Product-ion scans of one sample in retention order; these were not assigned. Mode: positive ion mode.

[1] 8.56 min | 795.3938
133.083[0.068] | 177.107[0.033] | 184.070[0.354] | 283.165[0.025] | 283.261[0.022] | 307.263[0.125] | 309.275[0.172] | 310.281[0.043] | 337.103[0.371] | 338.107[0.077] | 467.266[0.022] | 481.274[1.000] | 482.278[0.194] | 483.283[0.033]

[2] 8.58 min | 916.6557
177.109[0.032] | 307.263[0.073] | 309.277[0.317] | 310.280[0.055] | 365.135[0.021] | 575.297[0.043] | 601.309[1.000] | 602.315[0.342] | 603.321[0.094] | 605.331[0.026] | 899.638[0.027] | 916.658[0.086]

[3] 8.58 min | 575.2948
162.975[0.123] | 180.987[0.456] | 216.988[0.098] | 219.000[0.100] | 234.997[0.466] | 237.053[0.103] | 244.982[0.267] | 261.107[0.089] | 262.992[1.000] | 297.023[0.089] | 337.066[0.092] | 337.102[0.089] | 383.204[0.320] | 575.296[0.189]

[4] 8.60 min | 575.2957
152.989[0.148] | 180.987[0.395] | 216.991[0.107] | 219.002[0.168] | 234.998[0.550] | 244.983[0.391] | 261.108[0.176] | 262.992[1.000] | 297.025[0.137] | 319.059[0.110] | 337.103[0.444] | 365.139[0.209] | 383.202[0.223] | 575.295[0.168]

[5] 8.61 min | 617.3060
167.065[0.071] | 179.064[0.153] | 259.033[0.150] | 269.134[0.350] | 275.030[0.083] | 315.096[0.409] | 331.088[0.095] | 333.113[0.082] | 351.140[0.062] | 389.168[0.167] | 515.238[0.094] | 543.229[0.109] | 561.242[0.119] | 617.306[1.000]

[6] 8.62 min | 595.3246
99.003[0.112] | 162.975[0.083] | 180.987[0.714] | 198.999[0.149] | 219.004[0.116] | 235.000[0.284] | 237.051[0.102] | 244.983[0.164] | 262.993[1.000] | 263.996[0.062] | 319.055[0.237] | 375.119[0.059] | 449.193[0.159] | 450.196[0.078]

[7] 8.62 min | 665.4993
117.087[0.875] | 118.092[0.245] | 133.082[0.269] | 175.131[0.843] | 233.173[1.000] | 291.215[0.336] | 309.273[0.398] | 325.193[0.276] | 337.102[0.794] | 365.134[0.762] | 447.292[0.236] | 502.438[0.253] | 505.328[0.321] | 663.453[0.425]

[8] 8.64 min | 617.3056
177.025[0.056] | 179.064[0.156] | 195.060[0.058] | 259.032[0.249] | 269.134[0.459] | 275.030[0.143] | 315.094[0.542] | 316.096[0.104] | 331.091[0.103] | 333.105[0.069] | 389.169[0.190] | 543.233[0.078] | 561.240[0.153] | 617.305[1.000]

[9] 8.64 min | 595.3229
99.004[0.147] | 152.994[0.102] | 159.113[0.091] | 162.978[0.086] | 180.987[1.000] | 181.989[0.087] | 198.998[0.204] | 234.997[0.148] | 237.047[0.103] | 262.991[0.527] | 319.055[0.131] | 353.061[0.101] | 409.121[0.149] | 593.329[0.117]

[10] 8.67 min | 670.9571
117.086[0.529] | 133.082[0.475] | 175.131[0.224] | 177.108[0.234] | 186.120[0.299] | 233.172[0.516] | 307.261[0.269] | 309.275[0.276] | 365.126[0.249] | 366.139[0.244] | 389.253[0.326] | 447.292[0.361] | 505.336[0.272] | 670.955[1.000]

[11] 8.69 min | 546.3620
177.051[0.234] | 179.067[0.271] | 195.061[0.100] | 205.045[0.091] | 207.062[0.214] | 223.057[0.658] | 241.067[0.127] | 251.052[1.000] | 252.055[0.097] | 269.063[0.209] | 279.119[0.193] | 297.133[0.078] | 307.114[0.071] | 337.098[0.065]

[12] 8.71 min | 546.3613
177.051[0.200] | 179.066[0.184] | 195.062[0.083] | 205.046[0.119] | 207.060[0.224] | 223.057[0.570] | 224.058[0.079] | 241.068[0.133] | 251.052[1.000] | 252.056[0.110] | 269.062[0.261] | 279.123[0.093] | 307.114[0.094] | 325.126[0.127]

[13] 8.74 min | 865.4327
115.072[0.031] | 117.085[0.024] | 133.083[0.043] | 203.171[0.022] | 265.159[0.028] | 307.258[0.139] | 308.266[0.031] | 309.277[0.128] | 351.286[0.026] | 521.344[0.024] | 549.299[0.039] | 551.316[1.000] | 552.320[0.246] | 553.323[0.045]

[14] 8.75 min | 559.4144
99.088[0.061] | 150.134[0.063] | 159.093[0.066] | 219.063[0.074] | 221.071[0.055] | 233.078[0.068] | 233.115[0.090] | 265.068[0.074] | 287.148[0.060] | 311.186[0.062] | 347.251[0.059] | 355.284[0.061] | 393.200[0.063] | 559.419[1.000]

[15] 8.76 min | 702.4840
115.073[0.062] | 133.081[0.136] | 163.072[0.068] | 175.127[0.060] | 184.071[0.524] | 291.222[0.072] | 307.261[0.136] | 309.273[0.341] | 310.282[0.189] | 311.286[0.124] | 339.287[0.182] | 349.053[0.065] | 478.362[0.063] | 702.481[1.000]

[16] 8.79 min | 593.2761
123.112[0.051] | 135.109[0.051] | 229.120[0.068] | 234.996[0.075] | 262.998[0.057] | 339.295[0.064] | 384.228[0.053] | 505.221[0.051] | 533.249[0.145] | 533.295[0.072] | 534.258[0.095] | 565.248[0.056] | 591.393[0.111] | 593.277[1.000]

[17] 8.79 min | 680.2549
177.108[0.026] | 243.096[0.025] | 309.278[0.039] | 337.104[0.333] | 338.105[0.066] | 365.135[1.000] | 366.138[0.166] | 367.138[0.031] | 537.490[0.051]

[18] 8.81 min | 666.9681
115.073[0.528] | 133.082[0.548] | 177.108[0.313] | 185.113[0.250] | 186.121[0.248] | 289.203[0.264] | 307.254[0.224] | 309.276[0.297] | 325.198[0.358] | 337.104[1.000] | 365.134[0.984] | 366.139[0.210] | 387.228[0.260] | 665.440[0.260]

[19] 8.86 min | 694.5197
117.086[0.420] | 157.118[0.133] | 175.129[0.490] | 233.171[0.248] | 291.214[0.146] | 307.264[0.187] | 309.277[0.558] | 310.278[0.131] | 351.286[0.600] | 365.136[1.000] | 365.303[0.435] | 366.133[0.191] | 366.304[0.230] | 679.495[0.162]

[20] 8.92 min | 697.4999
115.072[0.392] | 117.087[0.883] | 157.116[0.456] | 175.130[0.993] | 186.121[0.346] | 233.172[1.000] | 291.215[0.575] | 309.274[0.635] | 349.048[0.534] | 367.064[0.749] | 389.253[0.287] | 423.125[0.857] | 447.297[0.418] | 479.189[0.513]

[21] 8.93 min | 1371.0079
117.084[0.229] | 159.135[0.088] | 175.131[0.437] | 233.168[0.318] | 234.177[0.124] | 283.027[0.099] | 291.215[0.601] | 350.257[0.136] | 407.300[0.105] | 760.615[0.094] | 782.586[0.140] | 792.462[0.091] | 820.572[0.090] | 1371.000[1.000]

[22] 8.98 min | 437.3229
147.096[0.080] | 152.990[0.076] | 163.112[0.075] | 163.979[0.088] | 165.163[0.097] | 171.116[0.072] | 177.122[0.167] | 189.166[0.076] | 205.108[0.074] | 221.163[0.125] | 265.122[0.089] | 339.256[0.079] | 422.334[0.083] | 437.323[1.000]

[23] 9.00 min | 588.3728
165.016[0.073] | 166.017[0.025] | 190.995[0.180] | 209.005[0.423] | 210.010[0.034] | 227.018[0.029] | 237.001[1.000] | 238.003[0.079] | 239.004[0.023] | 255.011[0.726] | 256.016[0.058] | 311.073[0.155] | 367.136[0.021]

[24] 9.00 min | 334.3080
91.044[0.040] | 93.065[0.054] | 104.889[0.051] | 105.029[0.660] | 106.034[0.123] | 121.096[0.032] | 149.056[1.000] | 150.057[0.102] | 180.093[0.035] | 223.138[0.032] | 260.165[0.041] | 297.255[0.032] | 332.329[0.032] | 334.309[0.039]

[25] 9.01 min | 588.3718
163.002[0.023] | 165.017[0.081] | 171.025[0.030] | 190.995[0.153] | 209.005[0.560] | 210.007[0.058] | 237.000[1.000] | 238.006[0.102] | 239.006[0.029] | 255.011[0.638] | 256.014[0.061] | 271.006[0.023] | 311.075[0.130] | 367.138[0.023]

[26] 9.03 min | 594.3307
113.057[0.164] | 133.083[0.133] | 199.128[0.158] | 263.001[0.123] | 297.266[0.150] | 349.263[0.138] | 391.200[0.191] | 463.192[0.243] | 481.204[0.257] | 519.267[0.135] | 537.263[1.000] | 538.267[0.241] | 591.320[0.155] | 594.331[0.790]

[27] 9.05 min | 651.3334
125.090[0.032] | 190.120[0.038] | 263.242[0.035] | 314.027[0.034] | 337.102[1.000] | 338.109[0.222] | 365.131[0.058] | 593.254[0.099] | 595.273[0.149] | 596.270[0.052] | 596.310[0.032] | 649.315[0.200] | 649.424[0.086] | 651.335[0.477]

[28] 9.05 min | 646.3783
193.012[0.180] | 239.016[0.228] | 248.998[0.198] | 264.997[0.277] | 267.012[1.000] | 268.012[0.172] | 283.006[0.148] | 285.023[0.241] | 311.006[0.236] | 313.017[0.366] | 365.134[0.237] | 367.065[0.177] | 643.521[0.333] | 644.526[0.210]

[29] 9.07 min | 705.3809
133.082[0.072] | 184.069[0.296] | 309.278[0.089] | 337.107[0.173] | 351.066[0.290] | 365.133[0.270] | 369.079[0.183] | 370.085[0.056] | 425.153[0.077] | 649.320[0.062] | 651.331[0.047] | 703.433[0.065] | 703.489[0.062] | 705.385[1.000]

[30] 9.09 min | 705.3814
133.084[0.099] | 184.071[0.329] | 305.065[0.108] | 309.274[0.146] | 317.001[0.094] | 337.103[0.403] | 351.070[0.487] | 352.071[0.147] | 365.133[0.444] | 369.082[0.168] | 425.142[0.144] | 649.322[0.128] | 651.337[0.134] | 705.383[1.000]

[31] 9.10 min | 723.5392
117.087[0.611] | 133.079[0.169] | 157.118[0.192] | 175.130[0.533] | 186.121[0.151] | 204.151[0.160] | 215.141[0.152] | 233.170[0.491] | 262.192[0.156] | 291.214[0.311] | 307.264[0.163] | 309.275[0.214] | 389.251[0.214] | 721.375[1.000]

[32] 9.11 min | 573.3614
139.043[0.036] | 165.015[0.041] | 166.017[0.065] | 167.029[0.043] | 183.026[0.164] | 184.026[0.044] | 211.020[0.132] | 212.026[0.049] | 239.014[0.122] | 257.026[1.000] | 258.029[0.196] | 275.033[0.056] | 337.107[0.041] | 571.410[0.074]

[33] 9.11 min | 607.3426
125.018[0.107] | 153.015[0.235] | 209.079[0.137] | 309.129[0.077] | 327.224[0.102] | 355.136[0.070] | 411.195[0.074] | 412.210[0.062] | 497.196[0.122] | 551.281[0.208] | 553.261[0.308] | 554.266[0.097] | 605.319[0.080] | 607.341[1.000]

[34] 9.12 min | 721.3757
115.071[0.194] | 117.086[0.709] | 157.120[0.198] | 175.129[0.529] | 184.070[0.278] | 233.172[0.403] | 291.215[0.164] | 307.263[0.131] | 309.275[0.318] | 337.105[0.125] | 425.311[0.182] | 447.291[0.176] | 593.331[0.146] | 721.371[1.000]

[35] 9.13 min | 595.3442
240.015[0.008] | 257.026[0.021] | 258.031[0.014] | 259.031[0.017] | 465.209[0.052] | 483.224[0.018] | 493.264[0.006] | 521.262[0.006] | 539.282[0.136] | 540.287[0.037] | 541.288[0.007] | 593.335[0.013] | 595.344[1.000]

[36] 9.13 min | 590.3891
139.036[0.030] | 165.015[0.047] | 183.026[0.084] | 211.021[0.116] | 239.016[0.146] | 240.020[0.021] | 257.027[1.000] | 258.031[0.096] | 275.038[0.034] | 313.090[0.062]

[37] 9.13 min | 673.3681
251.123[0.036] | 280.135[0.038] | 293.028[0.083] | 307.261[0.043] | 321.020[0.031] | 339.028[0.032] | 407.203[0.407] | 408.210[0.043] | 431.104[0.043] | 435.206[0.035] | 543.232[0.045] | 617.303[0.114] | 618.315[0.033] | 673.367[1.000]

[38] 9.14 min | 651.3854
207.002[0.229] | 232.979[0.046] | 250.995[0.114] | 278.988[0.857] | 279.991[0.107] | 296.998[0.199] | 335.051[0.159] | 337.102[1.000] | 338.103[0.168] | 369.243[0.034] | 409.120[0.096] | 568.425[0.046] | 581.326[0.056] | 649.459[0.043]

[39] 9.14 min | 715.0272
115.070[0.424] | 117.086[0.435] | 137.103[0.275] | 175.132[1.000] | 184.068[0.224] | 233.171[0.653] | 291.213[0.485] | 337.097[0.235] | 365.130[0.223] | 367.268[0.216] | 465.342[0.243] | 523.259[0.303] | 575.504[0.622] | 712.553[0.213]

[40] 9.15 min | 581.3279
284.121[0.041] | 305.132[0.097] | 333.133[0.026] | 407.205[0.119] | 408.203[0.035] | 451.194[0.045] | 479.259[0.125] | 480.262[0.060] | 481.274[0.046] | 507.258[0.051] | 525.267[0.069] | 526.269[0.044] | 579.412[0.030] | 581.327[1.000]

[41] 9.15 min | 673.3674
117.086[0.046] | 149.056[0.073] | 251.126[0.107] | 252.130[0.051] | 279.121[0.248] | 280.139[0.046] | 407.200[0.504] | 408.205[0.142] | 435.201[0.064] | 487.168[0.071] | 543.234[0.050] | 617.306[0.084] | 671.467[0.049] | 673.365[1.000]

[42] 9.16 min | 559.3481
153.013[0.176] | 162.907[0.073] | 165.088[0.066] | 171.026[1.000] | 172.031[0.090] | 217.049[0.068] | 225.004[0.121] | 227.089[0.154] | 233.113[0.130] | 243.016[0.123] | 253.066[0.091] | 255.231[0.186] | 265.071[0.076] | 503.428[0.074]

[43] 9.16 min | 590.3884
165.015[0.086] | 183.026[0.092] | 190.996[0.090] | 209.005[0.715] | 210.011[0.144] | 211.021[0.146] | 227.015[0.132] | 237.001[0.572] | 239.016[0.244] | 255.012[0.408] | 256.015[0.097] | 257.026[1.000] | 258.030[0.109] | 537.266[0.190]

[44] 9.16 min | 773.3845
184.071[1.000] | 185.073[0.048] | 262.991[0.052] | 307.268[0.051] | 309.276[0.123] | 337.098[0.070] | 431.100[0.042] | 487.159[0.080] | 527.232[0.070] | 717.314[0.041] | 718.316[0.064] | 771.518[0.044] | 771.590[0.043] | 773.383[0.779]

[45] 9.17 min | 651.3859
207.003[0.150] | 232.982[0.137] | 250.991[0.140] | 260.978[0.042] | 278.987[1.000] | 279.991[0.055] | 280.992[0.084] | 297.003[0.112] | 335.049[0.190] | 337.102[0.962] | 338.106[0.234] | 353.064[0.102] | 409.126[0.099] | 649.463[0.063]

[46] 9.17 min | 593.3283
183.027[0.046] | 199.131[0.043] | 211.022[0.100] | 239.015[0.113] | 257.025[0.406] | 258.033[0.075] | 463.187[0.067] | 481.208[0.057] | 493.280[0.087] | 537.269[0.284] | 538.268[0.100] | 539.273[0.080] | 591.401[0.072] | 593.327[1.000]

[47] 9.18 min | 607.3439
271.012[0.067] | 365.135[0.047] | 433.213[0.074] | 477.216[0.089] | 493.200[0.089] | 495.211[0.093] | 549.263[0.148] | 551.276[0.287] | 552.288[0.104] | 553.264[0.066] | 605.325[0.272] | 605.411[0.062] | 605.529[0.042] | 607.345[1.000]

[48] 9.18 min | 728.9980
117.088[0.350] | 157.117[0.240] | 175.131[0.281] | 184.068[0.225] | 186.119[0.285] | 215.143[0.318] | 233.171[0.376] | 389.249[0.253] | 447.296[0.251] | 505.333[0.318] | 563.377[0.292] | 621.420[0.263] | 679.459[0.271] | 728.998[1.000]

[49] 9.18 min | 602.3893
177.015[0.318] | 205.011[0.211] | 221.008[0.160] | 223.020[1.000] | 249.074[0.162] | 251.016[0.604] | 269.028[0.677] | 271.005[0.126] | 277.064[0.157] | 279.085[0.272] | 297.097[0.186] | 365.133[0.153] | 599.448[0.166] | 600.455[0.147]

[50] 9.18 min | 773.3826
133.085[0.065] | 184.071[1.000] | 185.072[0.097] | 199.127[0.057] | 244.982[0.062] | 309.277[0.078] | 311.281[0.057] | 365.136[0.087] | 527.234[0.064] | 717.314[0.088] | 769.523[0.051] | 771.502[0.056] | 771.602[0.048] | 773.378[0.875]

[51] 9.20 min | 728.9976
117.086[0.310] | 157.100[0.188] | 175.128[0.283] | 184.070[0.257] | 186.119[0.259] | 233.170[0.350] | 244.165[0.357] | 273.185[0.309] | 389.247[0.275] | 447.292[0.309] | 563.369[0.195] | 726.018[0.210] | 726.551[0.181] | 728.996[1.000]

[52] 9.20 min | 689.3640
141.014[0.072] | 271.077[0.138] | 307.044[0.068] | 321.132[0.089] | 395.190[0.070] | 423.191[0.114] | 479.262[0.582] | 480.259[0.108] | 497.270[0.497] | 633.288[0.163] | 634.304[0.078] | 686.431[0.088] | 687.492[0.330] | 689.363[1.000]

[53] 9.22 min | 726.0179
115.072[0.584] | 117.087[0.945] | 157.118[0.383] | 175.130[0.854] | 186.120[0.270] | 233.172[1.000] | 289.194[0.350] | 291.215[0.506] | 407.297[0.291] | 437.143[0.251] | 447.291[0.295] | 505.338[0.270] | 723.398[0.280] | 724.400[0.240]

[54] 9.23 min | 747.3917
184.071[0.552] | 417.182[0.127] | 435.202[0.052] | 438.152[0.055] | 445.183[1.000] | 446.183[0.258] | 463.198[0.058] | 519.256[0.038] | 605.547[0.048] | 606.554[0.060] | 679.407[0.067] | 745.369[0.034] | 745.548[0.085] | 747.393[0.384]

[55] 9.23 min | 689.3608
151.073[0.042] | 197.003[0.099] | 215.021[0.043] | 233.028[0.040] | 309.273[0.052] | 395.202[0.055] | 423.199[0.114] | 479.255[0.473] | 480.261[0.192] | 497.271[0.248] | 498.273[0.096] | 633.293[0.098] | 687.478[0.091] | 689.362[1.000]

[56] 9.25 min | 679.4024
117.094[0.015] | 187.023[0.027] | 235.045[0.015] | 285.094[0.019] | 337.102[0.186] | 338.105[0.046] | 365.135[0.282] | 366.138[0.068] | 417.247[0.015] | 537.484[0.031] | 549.274[0.021] | 623.344[0.077] | 677.384[0.035] | 679.401[1.000]

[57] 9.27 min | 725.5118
115.070[0.671] | 175.129[0.582] | 185.115[0.313] | 214.133[0.409] | 231.157[0.480] | 233.172[0.643] | 290.204[0.309] | 337.275[0.317] | 361.266[0.314] | 389.244[0.309] | 445.273[0.343] | 561.356[0.297] | 722.377[0.309] | 723.390[1.000]

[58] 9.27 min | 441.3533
114.128[0.078] | 121.062[0.120] | 137.161[0.082] | 145.099[0.107] | 147.113[0.152] | 151.148[0.062] | 175.113[0.065] | 180.984[0.059] | 203.183[0.068] | 211.146[0.066] | 231.214[0.063] | 243.210[0.070] | 439.311[0.081] | 441.356[1.000]

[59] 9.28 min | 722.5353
115.072[0.372] | 117.083[0.198] | 157.119[0.189] | 173.112[0.189] | 175.130[1.000] | 184.068[0.187] | 243.156[0.202] | 271.192[0.200] | 273.184[0.250] | 291.199[0.191] | 387.237[0.492] | 407.292[0.247] | 719.455[0.277] | 720.588[0.195]

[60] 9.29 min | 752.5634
117.087[0.237] | 175.130[0.221] | 176.131[0.065] | 184.072[1.000] | 233.172[0.280] | 291.218[0.106] | 337.111[0.088] | 363.286[0.068] | 389.254[0.099] | 447.289[0.063] | 551.504[0.066] | 563.373[0.078] | 679.465[0.091] | 697.486[0.084]

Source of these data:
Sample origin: Homo sapiens
Acquired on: maXis
Study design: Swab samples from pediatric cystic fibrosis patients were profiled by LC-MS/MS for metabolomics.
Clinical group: pediatric cystic fibrosis
Method: maXis LC-MS/MS
Title: Pediatric CF samples
